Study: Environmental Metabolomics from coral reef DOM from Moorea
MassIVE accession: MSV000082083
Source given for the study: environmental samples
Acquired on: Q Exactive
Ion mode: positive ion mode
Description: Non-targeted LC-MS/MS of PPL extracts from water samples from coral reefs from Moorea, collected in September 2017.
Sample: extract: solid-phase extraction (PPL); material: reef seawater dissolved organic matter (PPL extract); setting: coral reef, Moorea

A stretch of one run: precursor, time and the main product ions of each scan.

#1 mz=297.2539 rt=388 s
|m/z (Th)|Int.|
|---|---|
|297.2540|999|
|279.1590|110|
|279.1226|105|
|265.1058|82|
|261.1483|81|
|247.0961|85|
|237.1104|81|
|233.1528|75|
|233.1181|97|
|219.1376|91|
|219.1020|166|
|205.1230|98|
|205.0862|126|
|201.0918|77|
|191.1068|153|
|187.1117|91|
|177.0914|132|
|173.0965|138|
|161.0965|87|
|159.1172|81|
|149.0966|93|
|145.1014|115|
|135.0808|83|
|133.1013|118|
|131.0857|86|
|123.0806|105|
|121.1012|75|
|119.0858|116|
|109.0651|82|
|107.0857|105|
|105.0702|96|
|97.0650|93|
|95.0858|86|
|93.0701|108|
|81.0703|95|
|79.0546|99|

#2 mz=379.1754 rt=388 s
|m/z (Th)|Int.|
|---|---|
|379.1751|110|
|361.1653|66|
|347.1608|443|
|343.1550|39|
|333.1702|38|
|315.1331|448|
|301.1436|36|
|287.1392|697|
|283.1078|999|
|268.0845|203|
|266.0811|78|
|255.1375|31|
|255.1134|538|
|241.1225|30|
|241.0974|139|
|240.0894|124|
|238.0865|37|
|227.1179|81|
|152.1072|49|
|121.0649|71|

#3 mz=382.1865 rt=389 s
|m/z (Th)|Int.|
|---|---|
|382.1918|35|
|365.1609|63|
|350.1622|40|
|347.1875|52|
|347.1494|61|
|329.1759|33|
|322.1656|49|
|319.1549|41|
|301.1437|35|
|278.1391|72|
|248.1499|111|
|218.1181|257|
|188.1285|89|
|144.1021|141|
|115.0756|42|
|107.0492|113|
|84.0810|999|

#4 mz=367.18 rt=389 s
|m/z (Th)|Int.|
|---|---|
|367.1753|827|
|349.1649|654|
|331.1540|645|
|307.1262|526|
|303.1597|552|
|289.1440|468|
|285.1492|451|
|277.9818|999|
|271.1335|519|
|261.1485|371|
|257.1545|428|
|243.1380|541|
|233.9916|458|
|229.1228|523|
|215.1072|417|
|201.1277|360|
|197.1331|352|
|187.1120|413|
|183.1171|345|
|173.0969|335|
|171.1172|387|
|159.1175|362|
|159.0806|347|
|157.1019|396|
|145.1015|463|
|135.0808|364|
|133.1015|364|
|123.0808|365|
|119.0858|545|
|109.0651|470|
|107.0857|386|
|99.0443|371|
|95.0857|339|
|95.0492|335|
|93.0702|419|
|81.0702|381|

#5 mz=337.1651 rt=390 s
|m/z (Th)|Int.|
|---|---|
|337.1645|999|
|319.1913|208|
|319.1546|641|
|301.1798|230|
|301.1439|379|
|291.1591|341|
|277.1441|259|
|273.1494|528|
|259.1331|400|
|255.1388|213|
|249.1108|275|
|245.1547|309|
|241.1232|235|
|231.1391|285|
|231.1023|208|
|217.1228|261|
|213.1277|337|
|203.1065|271|
|199.1116|234|
|189.1281|230|
|185.1322|223|
|173.1324|217|
|173.0966|302|
|171.1169|244|
|161.0961|243|
|159.1172|337|
|157.1012|314|
|145.1018|286|
|143.0858|223|
|133.1015|232|
|121.1013|228|
|119.0858|254|
|109.0651|219|
|107.0859|232|
|105.0701|226|
|93.0702|243|

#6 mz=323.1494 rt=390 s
|m/z (Th)|Int.|
|---|---|
|323.1483|999|
|305.1748|657|
|305.1388|710|
|287.1646|558|
|287.1286|387|
|277.1445|414|
|263.1279|348|
|259.1684|337|
|259.1332|621|
|245.1177|648|
|231.1385|495|
|231.1023|379|
|227.1071|365|
|217.1222|473|
|213.1276|298|
|207.0662|431|
|203.1067|501|
|199.1122|368|
|189.0912|393|
|185.0965|372|
|175.1120|336|
|173.1331|316|
|171.1172|388|
|161.0964|383|
|159.1170|397|
|157.1015|452|
|149.0237|486|
|145.1014|343|
|143.0863|369|
|135.0804|346|
|123.0808|318|
|119.0858|334|
|107.0858|460|
|105.0703|367|
|95.0858|314|
|93.0702|351|

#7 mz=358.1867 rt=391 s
|m/z (Th)|Int.|
|---|---|
|341.1599|262|
|340.1780|159|
|323.1856|157|
|323.1492|514|
|312.1810|648|
|309.1335|370|
|305.1754|169|
|305.1384|241|
|295.1550|300|
|291.1230|279|
|281.1385|265|
|280.1544|454|
|277.1439|308|
|263.1283|289|
|252.1602|414|
|245.1179|207|
|231.1019|198|
|217.1232|197|
|207.0659|252|
|203.1069|210|
|176.0921|999|
|165.0914|759|
|159.0656|230|
|158.0816|284|
|149.0237|727|
|144.0659|847|
|137.0964|400|
|119.0857|203|
|117.0549|193|
|116.0708|522|
|109.1014|241|
|98.0602|162|
|95.0857|520|
|86.0967|166|
|85.0287|249|
|84.0447|294|

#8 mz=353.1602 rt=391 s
|m/z (Th)|Int.|
|---|---|
|353.1590|999|
|335.1858|728|
|335.1490|665|
|317.1756|746|
|317.1386|431|
|307.1538|457|
|303.1226|401|
|289.1800|420|
|289.1441|589|
|275.1284|599|
|271.1361|400|
|257.1179|530|
|247.1342|526|
|243.1384|562|
|229.1227|635|
|215.1074|549|
|201.1272|398|
|201.0916|514|
|191.1072|385|
|187.1120|634|
|177.0915|391|
|173.0963|496|
|171.1172|458|
|159.1172|598|
|157.1017|439|
|147.0808|454|
|145.1017|480|
|135.0806|418|
|133.1013|430|
|123.0809|403|
|121.1014|455|
|119.0858|534|
|109.0650|505|
|107.0857|508|
|95.0494|390|
|93.0700|440|

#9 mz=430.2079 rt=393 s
|m/z (Th)|Int.|
|---|---|
|413.1832|427|
|395.1707|999|
|381.1559|758|
|377.2019|425|
|377.1579|728|
|367.1782|486|
|363.1442|777|
|353.1616|420|
|349.1658|678|
|345.1348|362|
|338.3035|359|
|335.1490|771|
|331.1544|454|
|320.2956|496|
|317.1390|778|
|307.1541|338|
|303.1236|434|
|289.1437|401|
|275.1292|384|
|271.1331|337|
|261.1127|324|
|257.1187|399|
|247.1335|327|
|243.1388|413|
|229.1233|367|
|205.0870|332|
|191.1069|401|
|187.1120|365|
|149.0962|376|
|135.0806|329|
|119.0857|414|
|109.0650|359|
|107.0860|419|
|95.0857|336|
|93.0703|487|
|81.0701|348|

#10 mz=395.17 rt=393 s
|m/z (Th)|Int.|
|---|---|
|395.1685|999|
|377.1561|467|
|363.1435|340|
|359.1894|293|
|359.1468|330|
|349.1654|300|
|331.1553|383|
|317.1385|469|
|313.1436|299|
|299.1641|334|
|299.1281|394|
|289.1437|287|
|285.1492|298|
|271.1342|303|
|271.1067|330|
|257.1544|256|
|257.1160|272|
|243.1380|282|
|229.1227|350|
|215.1071|364|
|211.1125|272|
|199.1127|260|
|187.1117|302|
|173.0963|291|
|171.1172|328|
|161.0962|270|
|159.1173|285|
|157.1017|312|
|147.0805|326|
|145.1013|367|
|135.0809|257|
|133.1015|313|
|121.0649|439|
|119.0856|300|
|109.0650|262|
|107.0857|365|

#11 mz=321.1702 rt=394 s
|m/z (Th)|Int.|
|---|---|
|321.1696|999|
|303.1595|593|
|289.1100|226|
|285.1491|261|
|275.1646|294|
|275.1293|182|
|261.1486|245|
|257.1538|372|
|243.1388|382|
|243.1019|177|
|229.1586|176|
|229.1236|213|
|217.1229|181|
|215.1433|217|
|215.1079|204|
|203.1073|201|
|201.1280|236|
|201.0914|230|
|187.1122|293|
|175.1121|206|
|173.1326|245|
|173.0966|252|
|171.1175|222|
|159.1175|251|
|159.0814|174|
|157.1014|252|
|145.1017|237|
|143.0856|185|
|133.1019|190|
|131.0860|188|
|119.0857|234|
|109.0652|175|
|107.0856|239|
|95.0857|190|
|95.0494|174|
|93.0699|189|

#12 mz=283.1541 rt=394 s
|m/z (Th)|Int.|
|---|---|
|283.1548|87|
|265.1443|156|
|251.1276|71|
|247.1359|59|
|233.1178|90|
|223.1331|176|
|219.1389|90|
|205.1227|161|
|205.0867|86|
|191.1067|88|
|187.1122|103|
|181.0865|163|
|177.1279|71|
|177.0917|85|
|173.0963|69|
|163.1122|109|
|163.0753|68|
|161.0964|60|
|159.1174|92|
|149.0966|92|
|145.1015|99|
|139.0757|128|
|135.1171|74|
|135.0808|71|
|133.1016|63|
|131.0859|59|
|125.0964|999|
|123.0807|75|
|121.1015|80|
|119.0858|98|
|113.0599|84|
|111.0806|116|
|111.0444|63|
|107.0858|151|
|95.0858|67|
|93.0701|78|

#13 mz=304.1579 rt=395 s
|m/z (Th)|Int.|
|---|---|
|304.1578|180|
|244.1371|999|
|198.1316|123|
|123.1171|56|
|88.0396|61|
|81.0702|39|

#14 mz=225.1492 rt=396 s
|m/z (Th)|Int.|
|---|---|
|225.1486|175|
|207.1385|359|
|179.1433|83|
|165.0914|63|
|161.1329|117|
|151.0760|32|
|149.0965|77|
|123.0808|43|
|121.1015|999|
|119.0858|66|
|109.1014|46|
|107.0857|48|
|105.0701|49|
|95.0856|37|
|93.0700|31|

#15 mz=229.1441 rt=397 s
|m/z (Th)|Int.|
|---|---|
|229.1440|448|
|173.1176|277|
|155.1070|159|
|137.0964|68|
|119.0858|90|
|111.0806|41|
|109.1014|999|
|103.0392|50|
|95.0857|57|
|93.0701|31|
|91.0544|43|
|83.0858|48|
|81.0702|70|

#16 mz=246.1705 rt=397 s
|m/z (Th)|Int.|
|---|---|
|246.1704|499|
|229.1439|164|
|228.1600|278|
|172.1335|100|
|154.1230|999|
|137.0964|96|
|136.1124|56|
|119.0858|73|
|111.1170|38|
|109.1014|314|
|95.0857|51|
|93.0701|35|
|91.0544|50|

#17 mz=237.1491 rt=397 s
|m/z (Th)|Int.|
|---|---|
|237.1488|999|
|219.1385|136|
|219.1034|36|
|205.1354|75|
|205.0871|28|
|201.1276|35|
|191.1427|41|
|191.1070|46|
|181.0863|122|
|177.1269|95|
|177.0914|78|
|173.1329|47|
|163.1124|43|
|163.0758|86|
|161.0965|38|
|159.1172|245|
|159.0806|30|
|149.0965|51|
|145.1016|40|
|139.0755|40|
|137.0601|50|
|135.1169|31|
|135.0806|69|
|133.1013|46|
|131.0859|72|
|121.1016|43|
|121.0651|55|
|119.0858|40|
|117.0702|30|
|109.0651|56|
|107.0856|57|
|105.0702|39|
|99.0443|33|
|95.0494|32|
|93.0701|54|
|83.0493|28|

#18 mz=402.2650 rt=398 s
|m/z (Th)|Int.|
|---|---|
|402.2648|999|
|367.1773|186|
|367.1392|83|
|353.1622|101|
|353.1241|74|
|349.1664|174|
|339.1769|69|
|339.1483|69|
|335.1506|161|
|321.1718|118|
|321.1350|70|
|317.1402|122|
|307.1554|111|
|307.1187|95|
|303.1601|117|
|289.1450|136|
|275.1295|83|
|271.1343|84|
|261.1488|76|
|247.1333|90|
|243.1391|62|
|233.1190|62|
|229.1232|78|
|219.1030|61|
|215.1079|66|
|187.1128|64|
|173.0966|76|
|161.0972|63|
|145.1016|69|
|135.0808|71|
|133.1014|71|
|109.0652|65|
|107.0860|82|
|105.0704|78|
|95.0860|70|
|93.0703|73|

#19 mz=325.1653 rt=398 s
|m/z (Th)|Int.|
|---|---|
|325.1635|863|
|307.1546|975|
|293.1391|404|
|289.1436|749|
|275.1282|647|
|261.1483|630|
|247.1335|815|
|247.0964|390|
|233.1175|840|
|229.1234|658|
|219.1386|599|
|215.1075|553|
|205.1225|557|
|201.1284|444|
|201.0910|380|
|187.1121|864|
|177.0914|504|
|175.1120|394|
|173.1329|383|
|173.0964|563|
|161.0970|426|
|159.1172|530|
|159.0810|388|
|149.0966|411|
|147.0806|443|
|145.1016|417|
|131.0859|382|
|127.0757|999|
|123.0806|407|
|121.1016|416|
|121.0650|435|
|119.0859|550|
|109.0650|641|
|107.0859|573|
|93.0702|435|
|81.0703|551|

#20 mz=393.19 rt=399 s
|m/z (Th)|Int.|
|---|---|
|393.1907|999|
|375.1827|652|
|375.1352|249|
|357.1703|490|
|347.1879|264|
|347.1479|225|
|333.1693|221|
|329.1758|406|
|329.1394|251|
|315.1604|319|
|311.1650|267|
|297.1483|258|
|283.1692|251|
|283.1338|311|
|269.1539|316|
|255.1382|297|
|241.1236|297|
|199.1129|263|
|197.1334|226|
|187.1115|306|
|185.0969|218|
|175.1124|217|
|171.1175|215|
|157.1012|225|
|149.0966|218|
|147.0808|243|
|145.1016|270|
|135.0807|291|
|133.1013|246|
|123.0808|232|
|121.0652|245|
|119.0860|315|
|109.0650|315|
|107.0856|239|
|105.0701|245|
|83.0493|224|

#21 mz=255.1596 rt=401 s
|m/z (Th)|Int.|
|---|---|
|255.1595|407|
|237.1488|87|
|237.0743|58|
|223.0971|121|
|209.1165|73|
|195.1018|125|
|191.1074|64|
|181.1228|213|
|181.0865|90|
|177.0915|105|
|163.1121|192|
|163.0759|102|
|149.0963|83|
|145.1016|209|
|137.0962|69|
|135.1171|999|
|135.0809|192|
|133.1013|94|
|121.1014|175|
|121.0649|60|
|119.0857|118|
|117.0702|70|
|109.1014|95|
|109.0650|66|
|107.0857|514|
|105.0701|68|
|97.1014|139|
|97.0650|177|
|95.0857|106|
|95.0496|64|
|93.0701|471|
|91.0544|135|
|85.0650|81|
|83.0494|119|
|81.0702|211|
|79.0546|351|

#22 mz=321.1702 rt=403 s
|m/z (Th)|Int.|
|---|---|
|321.1699|999|
|303.1956|166|
|303.1593|542|
|285.1490|242|
|275.1650|295|
|261.1493|215|
|257.1547|328|
|243.1378|324|
|229.1584|173|
|229.1218|240|
|215.1446|213|
|215.1087|214|
|201.1279|226|
|201.0916|175|
|187.1119|186|
|185.1327|169|
|183.1170|157|
|175.1122|199|
|173.1332|185|
|173.0966|262|
|171.1174|217|
|161.0965|174|
|159.1173|257|
|159.0808|195|
|157.1017|200|
|145.1015|235|
|143.0858|179|
|135.0803|167|
|133.1013|222|
|121.1013|160|
|119.0858|270|
|109.0650|233|
|107.0857|233|
|105.0702|210|
|95.0858|185|
|93.0701|183|

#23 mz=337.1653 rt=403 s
|m/z (Th)|Int.|
|---|---|
|337.1637|999|
|319.1912|303|
|319.1544|664|
|301.1436|377|
|291.1599|288|
|277.1438|246|
|273.1488|517|
|259.1328|397|
|245.1539|359|
|245.1177|225|
|241.1229|239|
|231.1384|410|
|227.1434|223|
|217.1237|266|
|213.1276|255|
|203.1068|248|
|199.1129|216|
|191.1072|226|
|189.0918|234|
|185.1330|311|
|175.1118|233|
|173.0969|233|
|171.1170|349|
|161.0966|253|
|159.1170|280|
|157.1015|316|
|145.1016|279|
|133.1015|355|
|131.0856|234|
|123.0807|227|
|121.1016|254|
|119.0858|335|
|107.0859|258|
|105.0702|239|
|95.0857|265|
|93.0700|272|

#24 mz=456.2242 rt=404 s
|m/z (Th)|Int.|
|---|---|
|456.2195|641|
|447.3468|421|
|439.2032|438|
|421.1890|999|
|407.1746|661|
|403.1731|586|
|393.1918|380|
|389.1610|584|
|379.1780|441|
|375.1817|663|
|371.1484|503|
|361.1664|533|
|357.1703|347|
|347.1491|378|
|343.1556|605|
|329.1387|428|
|325.1436|340|
|315.1591|423|
|301.1448|378|
|297.1494|377|
|255.1383|350|
|245.1172|348|
|215.1073|332|
|189.0918|348|
|181.0862|311|
|173.0966|317|
|159.0809|341|
|144.0661|391|
|135.0807|310|
|123.0805|349|
|121.0651|393|
|109.0650|502|
|104.1070|514|
|97.0652|345|
|93.0700|468|
|81.0702|357|

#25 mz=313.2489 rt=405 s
|m/z (Th)|Int.|
|---|---|
|313.2482|526|
|295.1528|91|
|278.1465|87|
|263.1289|88|
|254.2121|621|
|249.1488|97|
|235.1329|136|
|221.1164|101|
|217.1227|117|
|203.1071|94|
|189.0913|89|
|175.1127|80|
|175.0756|91|
|171.1185|79|
|161.0965|129|
|157.1018|99|
|149.1333|82|
|147.1129|293|
|147.0809|96|
|137.0967|88|
|133.1014|110|
|131.0855|78|
|130.0866|427|
|129.1025|705|
|123.0806|81|
|121.1014|98|
|119.0856|96|
|109.1014|95|
|107.0859|130|
|105.0701|105|
|95.0857|187|
|93.0701|130|
|86.0603|184|
|84.0811|999|
|83.0859|114|
|81.0702|157|

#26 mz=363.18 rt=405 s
|m/z (Th)|Int.|
|---|---|
|363.1809|999|
|345.1701|599|
|345.1337|148|
|327.1598|295|
|317.1759|280|
|303.1605|178|
|299.1650|295|
|285.1497|264|
|285.1136|141|
|281.1547|210|
|271.1702|176|
|257.1545|225|
|243.1384|171|
|225.1279|185|
|215.1074|147|
|213.1281|140|
|211.1488|142|
|211.1124|148|
|199.1127|142|
|197.1331|159|
|187.1128|153|
|173.0966|152|
|171.1170|177|
|169.1012|139|
|161.0964|173|
|159.1175|195|
|157.1015|152|
|145.1019|165|
|135.0803|153|
|121.0648|163|
|119.0860|171|
|109.0654|157|
|107.0857|190|
|105.0701|180|
|95.0858|148|
|93.0702|139|

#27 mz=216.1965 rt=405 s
|m/z (Th)|Int.|
|---|---|
|216.1963|84|
|199.1697|45|
|198.1857|234|
|181.1591|519|
|163.1485|999|
|139.1484|36|
|139.1121|76|
|135.1171|101|
|129.0913|32|
|128.1073|35|
|125.0963|158|
|123.1170|85|
|121.1014|277|
|115.0755|40|
|114.0916|67|
|111.1171|34|
|111.0807|166|
|109.1014|108|
|107.0858|326|
|101.0599|32|
|100.0759|68|
|97.1014|399|
|97.0650|179|
|95.0857|217|
|93.0701|151|
|86.0602|43|
|85.1014|43|
|85.0651|53|
|83.0858|486|
|81.0702|320|
|79.0546|47|

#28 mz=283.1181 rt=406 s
|m/z (Th)|Int.|
|---|---|
|265.1073|220|
|237.1126|678|
|221.1178|999|
|209.0811|75|
|206.0942|240|
|205.0864|625|
|191.0706|84|
|189.0913|772|
|188.0835|578|
|187.0756|96|
|177.0913|159|
|177.0551|81|
|174.0679|87|
|173.0601|770|
|163.0756|36|
|161.0964|422|
|160.0886|54|
|159.0808|97|
|157.0652|39|
|157.0499|35|
|149.0965|52|
|146.0728|39|
|145.0651|116|
|131.0858|40|
|129.0701|58|
|121.0650|93|
|117.0700|52|
|115.0392|47|
|105.0701|33|

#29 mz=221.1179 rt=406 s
|m/z (Th)|Int.|
|---|---|
|221.1178|999|
|206.0943|78|
|203.1070|24|
|191.0707|14|
|190.0995|9|
|189.1103|53|
|189.0914|278|
|189.0559|24|
|188.0836|175|
|187.0758|11|
|179.1072|10|
|177.0915|15|
|177.0485|16|
|175.1123|19|
|174.0680|15|
|163.0758|10|
|161.1328|10|
|161.0965|140|
|161.0602|31|
|160.0883|12|
|159.0807|11|
|157.0652|11|
|147.1166|9|
|147.0809|12|
|143.0857|9|
|137.0600|11|
|133.1015|22|
|131.0860|11|
|129.0701|14|
|119.0857|17|
|117.0702|10|
|107.0858|11|
|106.0735|65|
|105.0701|62|
|93.0701|9|
|91.0544|9|

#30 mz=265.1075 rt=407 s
|m/z (Th)|Int.|
|---|---|
|265.1075|371|
|247.1333|203|
|237.1124|184|
|229.1232|87|
|221.1178|719|
|219.1383|78|
|206.0943|365|
|205.1219|76|
|205.0864|414|
|191.0707|440|
|189.0914|999|
|188.0836|825|
|187.1120|87|
|187.0760|140|
|181.0863|76|
|177.0914|216|
|174.0680|179|
|173.0602|198|
|163.0757|110|
|161.0965|717|
|160.0887|100|
|159.1173|78|
|159.0809|151|
|157.0652|73|
|149.0965|80|
|146.0730|88|
|145.0651|155|
|135.0806|77|
|133.1016|73|
|131.0858|116|
|129.0701|108|
|121.0650|164|
|117.0701|110|
|115.0393|162|
|105.0702|91|
|91.0543|74|

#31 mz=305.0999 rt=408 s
|m/z (Th)|Int.|
|---|---|
|305.1004|850|
|287.1648|999|
|287.1292|505|
|273.1197|332|
|269.1543|438|
|259.1696|516|
|259.1324|442|
|245.1533|424|
|245.1161|468|
|241.1587|350|
|241.1242|298|
|231.1389|347|
|227.1079|434|
|217.1238|372|
|213.0913|301|
|203.1069|348|
|199.1125|337|
|187.1121|355|
|185.1331|413|
|185.0965|374|
|171.1176|427|
|161.0960|353|
|159.1171|418|
|157.1016|501|
|145.1014|539|
|143.0861|357|
|133.1015|368|
|131.0862|323|
|121.1016|368|
|121.0650|325|
|119.0860|343|
|107.0858|334|
|95.0856|361|
|93.0704|336|
|83.0495|386|
|81.0702|314|

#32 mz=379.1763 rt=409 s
|m/z (Th)|Int.|
|---|---|
|379.1748|999|
|361.2086|239|
|361.1634|513|
|347.1538|250|
|343.1548|308|
|333.1705|387|
|319.1546|371|
|315.1598|360|
|301.1436|371|
|297.1490|251|
|287.1650|253|
|283.1338|288|
|273.1470|273|
|273.1175|218|
|259.1338|241|
|255.1382|268|
|241.1230|212|
|227.1078|219|
|213.1284|296|
|187.1122|234|
|173.0962|236|
|171.1169|309|
|161.0964|214|
|159.1171|220|
|159.0811|225|
|149.0965|208|
|147.0806|229|
|145.1016|252|
|135.0807|218|
|133.1015|229|
|121.1014|245|
|119.0862|241|
|109.0653|251|
|107.0859|230|
|105.0702|243|
|93.0700|228|

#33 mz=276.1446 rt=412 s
|m/z (Th)|Int.|
|---|---|
|276.1446|125|
|259.1180|437|
|241.1075|104|
|173.0813|226|
|155.0707|999|
|87.0443|230|

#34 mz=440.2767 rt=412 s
|m/z (Th)|Int.|
|---|---|
|440.2768|999|
|422.2666|16|
|405.1961|10|
|394.2715|23|
|274.1402|281|
|229.1190|152|
|228.1345|15|
|213.1239|29|
|211.1083|261|
|183.1139|9|
|167.1429|10|
|167.1184|28|
|165.1027|37|
|157.0976|17|
|145.0611|27|
|130.0866|54|
|118.0502|22|
|112.0759|29|
|99.0556|10|
|86.0967|17|
|84.0811|63|
|83.0859|17|

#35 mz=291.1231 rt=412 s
|m/z (Th)|Int.|
|---|---|
|291.1249|100|
|273.1494|47|
|259.0960|164|
|245.1175|276|
|241.0864|51|
|231.1362|36|
|231.1020|217|
|217.0866|272|
|215.1072|41|
|213.0916|182|
|205.0978|191|
|203.1069|70|
|199.0762|33|
|197.0811|92|
|189.0913|115|
|185.1330|30|
|185.0965|62|
|183.0654|64|
|171.1172|31|
|171.0807|108|
|161.0964|58|
|157.1013|38|
|145.1015|32|
|135.0807|227|
|123.0443|195|
|121.0650|94|
|121.0287|999|
|95.0494|43|
|93.0702|41|

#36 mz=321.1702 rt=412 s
|m/z (Th)|Int.|
|---|---|
|321.1700|999|
|303.1594|741|
|285.1490|566|
|275.1651|341|
|261.1486|302|
|261.1125|199|
|257.1541|473|
|243.1382|419|
|229.1223|209|
|215.1435|273|
|215.1079|216|
|201.1280|396|
|201.0913|235|
|199.1117|191|
|197.1325|195|
|187.1121|270|
|183.1172|200|
|175.1120|199|
|173.1329|258|
|173.0962|254|
|171.1173|280|
|161.0965|195|
|159.1173|237|
|157.1015|268|
|145.1015|268|
|137.0963|292|
|133.1015|198|
|131.0858|196|
|123.0805|389|
|121.0650|190|
|119.0857|270|
|109.0650|194|
|107.0858|290|
|105.0700|190|
|95.0857|258|
|93.0703|195|

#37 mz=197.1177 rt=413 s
|m/z (Th)|Int.|
|---|---|
|197.1177|507|
|179.1070|290|
|165.0915|619|
|165.0441|230|
|163.0386|59|
|161.0968|79|
|151.1118|103|
|151.0761|50|
|147.0804|100|
|137.0964|579|
|137.0601|173|
|135.1171|97|
|135.0807|43|
|133.1016|124|
|133.0650|659|
|123.0807|297|
|123.0444|55|
|121.1015|57|
|121.0650|84|
|119.0858|285|
|115.0545|51|
|111.0807|50|
|109.1014|198|
|109.0649|168|
|107.0856|156|
|107.0496|59|
|105.0702|999|
|97.0650|54|
|95.0858|164|
|95.0494|116|
|93.0701|165|
|91.0544|219|
|85.0286|60|
|81.0702|138|
|79.0546|155|
|75.0445|53|

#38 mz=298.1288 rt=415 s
|m/z (Th)|Int.|
|---|---|
|298.1291|294|
|281.1385|53|
|280.1184|387|
|263.1289|46|
|262.1078|326|
|244.0975|39|
|164.1073|138|
|122.0967|106|
|105.0702|999|

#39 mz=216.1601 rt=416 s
|m/z (Th)|Int.|
|---|---|
|174.1492|119|
|170.1179|999|
|128.1072|729|
|86.0967|819|

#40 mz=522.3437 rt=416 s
|m/z (Th)|Int.|
|---|---|
|522.3442|999|
|504.3336|192|
|486.3228|36|
|434.3278|152|
|416.3168|79|
|110.0967|529|
|105.0703|19|
|93.0701|36|
|91.0545|20|
|82.0654|18|
|81.0703|23|
